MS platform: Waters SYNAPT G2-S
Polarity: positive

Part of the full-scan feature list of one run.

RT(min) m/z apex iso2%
5.85 1098.140 3.0e4 -
5.85 982.596 2.9e4 -
5.85 1165.827 1.5e4 -
5.85 888.921 1.3e4 -
5.87 1036.796 1.3e5 -
5.87 1036.630 9.7e4 -
5.87 933.115 3.7e4 -
5.87 932.966 1.6e4 -
5.87 1100.018 1.2e4 -
5.87 984.333 1.1e4 -
5.87 1045.742 9.0e3 -
5.88 1101.489 1.5e5 -
5.88 1101.430 1.2e5 -
5.88 1040.240 1.1e5 -
5.88 1101.314 1.1e5 -
5.88 1170.269 1.0e5 -
5.88 1040.295 1.0e5 -
5.88 1040.185 9.7e4 -
5.88 985.700 9.5e4 -
5.88 985.596 8.9e4 -
5.88 1170.082 8.6e4 -
5.88 1101.254 8.5e4 -
5.88 985.649 8.1e4 -
5.88 985.544 7.9e4 -
5.88 985.436 7.1e4 -
5.88 1101.194 7.0e4 -
5.88 985.490 6.9e4 -
5.88 1170.020 6.9e4 -
5.88 1101.136 4.8e4 -
5.88 936.416 4.5e4 -
5.88 936.266 4.2e4 -
5.88 985.332 2.6e4 -
5.88 891.873 2.1e4 -
5.88 1100.194 2.1e4 -
5.88 1039.075 1.9e4 -
5.88 891.729 1.8e4 -
5.88 891.777 1.7e4 -
5.88 984.438 1.6e4 -
5.88 891.683 1.5e4 -
5.88 984.489 1.3e4 -
5.88 891.633 1.3e4 -
5.88 935.264 1.1e4 -
5.88 1168.393 9.6e3 -
5.90 1040.072 1.0e5 -
5.90 1101.607 9.3e4 -
5.90 1039.405 5.9e4 -
5.90 936.316 4.3e4 -
5.90 985.385 4.3e4 -
5.90 1040.017 4.2e4 -
5.90 1039.239 3.7e4 -
5.90 984.648 3.2e4 -
5.90 1169.018 2.7e4 -
5.90 984.595 2.5e4 -
5.90 985.279 2.1e4 -
5.90 891.825 2.1e4 -
5.90 935.466 1.8e4 -
5.90 1100.138 1.8e4 -
5.90 891.921 1.6e4 -
5.90 936.066 1.4e4 -
5.90 935.415 1.3e4 -
5.90 892.015 1.1e4 -
5.90 1099.664 9.0e3 -
5.92 1101.666 9.0e4 -
5.92 1040.574 7.7e4 -
5.92 1100.546 7.1e4 -
5.92 1169.143 6.9e4 -
5.92 985.753 6.6e4 -
5.92 1100.664 6.5e4 -
5.92 1100.606 6.4e4 -
5.92 1100.782 6.3e4 -
5.92 1169.331 6.2e4 -
5.92 1169.268 6.0e4 -
5.92 1100.489 6.0e4 -
5.92 1169.393 5.9e4 -
5.92 1100.722 5.9e4 -
5.92 1169.206 5.6e4 -
5.92 1039.351 5.0e4 -
5.92 984.803 4.5e4 -
5.92 984.964 4.2e4 -
5.92 984.856 4.2e4 -
5.92 1039.294 4.1e4 -
5.92 1100.842 4.0e4 -
5.92 984.910 3.9e4 -
5.92 984.700 3.8e4 -
5.92 936.515 3.5e4 -
5.92 1100.900 3.5e4 -
5.92 985.015 3.1e4 -
5.92 1039.796 3.1e4 -
5.92 935.616 2.7e4 -
5.92 985.070 2.5e4 -
5.92 935.714 2.5e4 -
5.92 935.665 2.4e4 -
5.92 1169.706 2.4e4 -
5.92 1168.956 2.3e4 -
5.92 985.121 2.2e4 -
5.92 935.764 2.2e4 -
5.92 985.174 2.1e4 -
5.92 935.519 2.1e4 -
5.92 935.815 1.7e4 -
5.92 892.064 1.1e4 -
5.92 1099.609 1.1e4 -
5.92 1099.487 1.1e4 -
5.92 891.158 9.7e3 -
5.92 935.365 9.7e3 -
5.92 1107.728 8.8e3 -
5.95 1040.627 8.4e4 -
5.95 1101.782 7.4e4 -
5.95 1101.843 6.4e4 -
5.95 985.861 5.5e4 -
5.95 1170.645 5.4e4 -
5.95 985.964 5.2e4 -
5.95 985.912 5.1e4 -
5.95 1170.708 4.4e4 -
5.95 1102.019 3.5e4 -
5.95 1170.833 2.9e4 -
5.95 936.617 2.8e4 -
5.95 986.069 2.6e4 -
5.95 1102.136 1.7e4 -
5.95 1102.196 1.3e4 -
5.95 1171.020 1.1e4 -
5.95 986.227 1.1e4 -
5.95 1038.515 9.1e3 -
5.95 1102.312 8.5e3 -
6.00 1101.546 2.2e5 -
6.00 1170.394 1.6e5 -
6.00 1040.517 1.6e5 -
6.00 1101.370 1.6e5 -
6.00 1170.519 1.5e5 -
6.00 1170.334 1.4e5 21
6.00 1101.723 1.3e5 -
6.00 1170.581 1.3e5 -
6.00 1039.687 1.3e5 -
6.00 1100.426 1.3e5 -
6.00 1170.207 1.2e5 -
6.00 985.809 1.0e5 -
6.00 1169.452 1.0e5 -
6.00 1040.790 1.0e5 -
6.00 1169.767 8.3e4 -
6.00 1100.368 8.2e4 -
6.00 1039.459 8.0e4 -
6.00 936.569 8.0e4 -
6.00 1169.080 7.9e4 -
6.00 1169.520 7.7e4 -
6.00 936.464 7.6e4 -
6.00 1100.886 7.2e4 -
6.00 936.357 7.2e4 -
6.00 1097.960 7.1e4 -
6.00 1100.244 6.6e4 -
6.00 1169.645 6.3e4 -
6.00 1101.077 5.9e4 -
6.00 1169.826 5.7e4 -
6.00 1099.786 5.6e4 -
6.00 1168.249 5.5e4 -
6.00 1168.838 5.5e4 -
6.00 1039.184 4.9e4 -
6.00 1176.386 4.6e4 -
6.00 986.017 4.5e4 -
6.00 1102.434 4.5e4 -
6.00 1101.016 4.5e4 -
6.00 1039.740 4.4e4 -
6.00 1169.893 4.3e4 -
6.00 1171.830 3.9e4 -
6.00 1100.956 3.8e4 -
6.00 1168.061 3.8e4 -
6.00 936.715 3.8e4 -
6.00 1102.261 3.5e4 -
6.00 1037.353 3.4e4 -
6.00 1107.667 3.2e4 -
6.00 1166.828 3.0e4 -
6.00 1107.430 3.0e4 -
6.00 1179.031 2.9e4 -
6.00 1102.666 2.8e4 -
6.00 936.860 2.8e4 -
6.00 986.123 2.7e4 -
6.00 1039.014 2.6e4 -
6.00 1045.846 2.5e4 -
6.00 935.960 2.3e4 -
6.00 1050.022 2.2e4 -
6.00 1049.356 2.2e4 -
6.00 1180.397 2.1e4 -
6.00 1176.646 2.1e4 -
6.00 1111.734 2.0e4 -
6.00 1107.491 2.0e4 -
6.00 1176.895 1.9e4 -
6.00 1041.076 1.9e4 -
6.00 1111.018 1.9e4 -
6.00 1176.459 1.8e4 -
6.00 1177.280 1.8e4 -
6.00 1048.016 1.8e4 -
6.00 1046.968 1.7e4 -
6.00 1103.727 1.6e4 -
6.00 1107.371 1.6e4 -
6.02 1040.352 1.6e5 -
6.02 1101.900 8.6e4 -
6.02 1101.960 5.9e4 -
6.02 1039.960 5.0e4 -
6.02 1100.072 3.1e4 -
6.02 1041.128 2.7e4 -
6.02 1167.953 2.6e4 -
6.02 1099.947 2.3e4 -
